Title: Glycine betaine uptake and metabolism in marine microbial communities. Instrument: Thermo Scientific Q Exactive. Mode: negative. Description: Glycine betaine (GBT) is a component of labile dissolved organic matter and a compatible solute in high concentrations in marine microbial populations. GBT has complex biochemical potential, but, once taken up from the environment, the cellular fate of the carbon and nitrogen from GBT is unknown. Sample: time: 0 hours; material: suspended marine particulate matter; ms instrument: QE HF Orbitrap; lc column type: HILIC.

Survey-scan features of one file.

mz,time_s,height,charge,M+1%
108.0555,86,1.7e5,-,-
104.0243,86,1.3e5,-,-
161.0460,86,1.0e5,-,-
141.0006,86,8.7e4,-,-
228.0373,88,1.7e5,-,-
281.2488,88,1.3e5,-,-
157.0115,89,1.1e5,-,-
117.0186,90,1.0e5,-,-
188.9388,91,1.7e5,-,-
143.9147,91,9.2e4,-,-
61.0269,92,3.4e5,-,-
154.0866,92,1.7e5,-,-
146.0237,93,9.9e4,-,-
60.9798,94,2.2e5,-,-
80.0105,94,1.6e5,-,-
228.0314,96,2.2e5,-,-
210.0591,98,2.7e5,-,-
239.1401,98,1.3e5,-,-
115.0389,99,1.4e5,-,-
107.0240,100,1.4e5,-,-
165.0186,100,1.1e5,-,-
130.0401,101,3.9e5,-,-
61.0167,103,4.8e5,-,-
149.0459,103,1.9e5,-,-
172.0622,103,1.6e5,-,-
202.0732,103,1.4e5,-,-
162.0777,103,1.3e5,-,-
311.1690,104,1.9e5,-,-
141.0005,104,1.2e5,-,-
145.0510,105,6.4e5,-,-
163.0617,105,4.9e5,-,-
121.0509,105,4.6e5,-,-
186.0780,105,3.7e5,-,-
131.0353,105,2.7e5,-,-
175.0619,105,2.4e5,-,-
124.0506,105,2.3e5,-,-
122.0349,105,2.3e5,-,-
65.9972,105,2.1e5,-,-
173.0826,105,1.8e5,-,-
134.0714,105,1.5e5,-,-
162.0665,106,1.8e5,-,-
97.0396,106,1.6e5,-,-
112.9845,108,1.0e5,-,-
96.0556,109,2.0e5,-,-
144.0559,109,1.9e5,-,-
112.9981,110,1.1e5,-,-
325.1846,110,1.2e5,-,-
239.1400,111,1.4e5,-,-
162.9816,112,4.3e5,-,-
118.9915,113,2.4e5,-,-
227.2015,113,1.3e5,-,-
293.1761,114,5.4e5,-,-
199.1698,115,3.2e5,-,-
201.1492,117,1.2e5,-,-
96.0079,117,9.3e4,-,-
63.9995,118,1.7e5,-,-
198.0781,118,1.3e5,-,-
166.9567,118,9.5e4,-,-
65.9972,119,3.4e5,-,-
136.0507,119,3.3e5,-,-
99.0188,119,2.3e5,-,-
90.9702,119,1.3e5,-,-
121.0509,120,4.1e5,-,-
61.0175,120,3.7e5,-,-
147.0667,120,2.2e5,-,-
173.0825,120,1.7e5,-,-
122.0349,120,1.7e5,-,-
146.0715,120,1.6e5,-,-
171.0668,121,3.3e5,-,-
131.0353,121,2.7e5,-,-
253.1446,121,1.9e5,-,-
123.9010,121,1.1e5,-,-
187.1335,121,9.5e4,-,-
171.1383,122,3.6e5,-,-
61.0169,123,6.0e5,-,-
173.1177,123,3.6e5,-,-
141.0005,123,1.2e5,-,-
228.0240,124,2.3e5,-,-
61.0368,124,1.9e5,-,-
158.9110,125,4.0e5,-,-
60.9777,125,2.9e5,-,-
176.8428,125,2.3e5,-,-
74.9926,125,1.8e5,-,-
178.8428,125,1.5e5,-,-
178.9023,125,1.3e5,-,-
61.0034,126,2.4e5,-,-
336.3275,126,1.1e5,-,-
61.0045,127,3.6e5,-,-
171.1019,127,1.2e5,-,-
60.8696,128,6.5e5,-,-
120.0556,128,6.4e5,-,-
165.0401,128,6.2e5,-,-
105.0447,128,4.1e5,-,-
130.0400,128,3.5e5,-,-
118.0400,128,3.4e5,-,-
171.0668,128,2.8e5,-,-
124.0506,128,2.3e5,-,-
180.8394,128,1.3e5,-,-
180.9574,128,1.1e5,-,-
159.1020,129,1.8e5,-,-
112.9981,129,1.4e5,-,-
228.0201,130,2.3e5,-,-
207.0118,131,3.3e5,-,-
60.9566,131,3.1e5,-,-
112.9845,132,3.7e5,-,-
185.0274,133,1.6e5,-,-
146.0238,133,8.8e4,-,-
146.9650,134,1.7e5,-,-
249.9703,136,2.8e5,-,-
80.0105,138,1.8e5,-,-
114.0185,138,1.7e5,-,-
92.0242,139,5.9e5,-,-
133.0510,139,5.5e5,-,-
163.0617,139,5.3e5,-,-
171.0668,139,5.1e5,-,-
148.0507,139,4.5e5,-,-
131.0353,139,4.5e5,-,-
118.0400,139,4.4e5,-,-
111.0553,139,4.2e5,-,-
186.0780,139,4.1e5,-,-
199.0066,139,3.0e5,-,-
138.0663,139,2.4e5,-,-
145.0861,140,2.9e5,-,-
61.0039,140,2.4e5,-,-
180.0330,141,2.6e5,-,-
129.0911,142,5.1e5,-,-
228.0173,143,2.2e5,-,-
246.1136,143,1.9e5,-,-
137.9396,143,1.3e5,-,-
227.2016,144,1.6e5,-,-
80.9156,144,1.3e5,-,-
96.0080,144,1.1e5,-,-
146.0238,144,1.0e5,-,-
129.0547,145,1.7e5,-,-
201.1491,145,1.3e5,-,-
68.0130,146,6.1e5,-,-
136.0507,146,5.3e5,-,-
121.0509,146,5.1e5,-,-
144.0558,146,2.5e5,-,-
296.1425,146,1.6e5,-,-
87.0075,146,1.5e5,-,-
242.1763,147,2.1e5,-,-
60.9736,147,1.8e5,-,-
173.1177,147,1.6e5,-,-
193.0501,148,1.9e5,-,-
171.1020,149,3.0e5,-,-
405.0782,149,1.9e5,-,-
154.0866,149,1.8e5,-,-
167.0195,150,2.8e5,-,-
148.0697,150,1.8e5,-,-
149.0599,150,1.5e5,-,-
148.0508,152,5.8e5,-,-
150.0664,152,5.6e5,-,-
68.0130,152,5.3e5,-,-
123.0553,152,5.2e5,-,-
163.0617,152,5.2e5,-,-
134.0350,152,4.9e5,-,-
105.0447,152,4.8e5,-,-
111.0553,152,4.6e5,-,-
82.0286,152,4.5e5,-,-
157.0512,152,4.5e5,-,-
186.0779,152,4.4e5,-,-
159.0669,152,4.4e5,-,-
130.0400,152,4.3e5,-,-
131.0353,152,4.3e5,-,-
124.0506,152,3.7e5,-,-
147.0668,152,3.4e5,-,-
138.0663,152,2.6e5,-,-
146.0715,152,2.5e5,-,-
99.0188,152,2.5e5,-,-
114.0186,152,2.4e5,-,-
177.0775,152,2.2e5,-,-
108.0556,152,1.7e5,-,-
102.0549,152,1.6e5,-,-
61.0094,153,1.8e5,-,-
325.1855,153,1.5e5,-,-
141.0005,154,1.1e5,-,-
169.0080,155,3.2e5,-,-
239.1401,155,1.4e5,-,-
228.0134,156,2.2e5,-,-
187.1334,156,1.6e5,-,-
131.0703,157,5.1e5,-,-
183.1021,157,1.4e5,-,-
146.9652,157,1.0e5,-,-
112.9844,158,1.1e5,-,-
96.0080,159,8.8e4,-,-
135.0441,159,1.9e5,-,-
125.8991,159,1.3e5,-,-
115.0390,159,1.2e5,-,-
560.8758,160,2.1e5,-,-
87.0076,160,1.5e5,-,-
80.9156,160,1.4e5,-,-
143.0704,161,3.3e5,-,-
60.9787,161,2.3e5,-,-
74.9895,161,2.3e5,-,-
157.0862,161,2.2e5,-,-
101.0596,162,5.1e5,-,-
159.1019,162,3.6e5,-,-
185.0820,162,1.5e5,-,-
92.0205,162,9.7e4,-,-
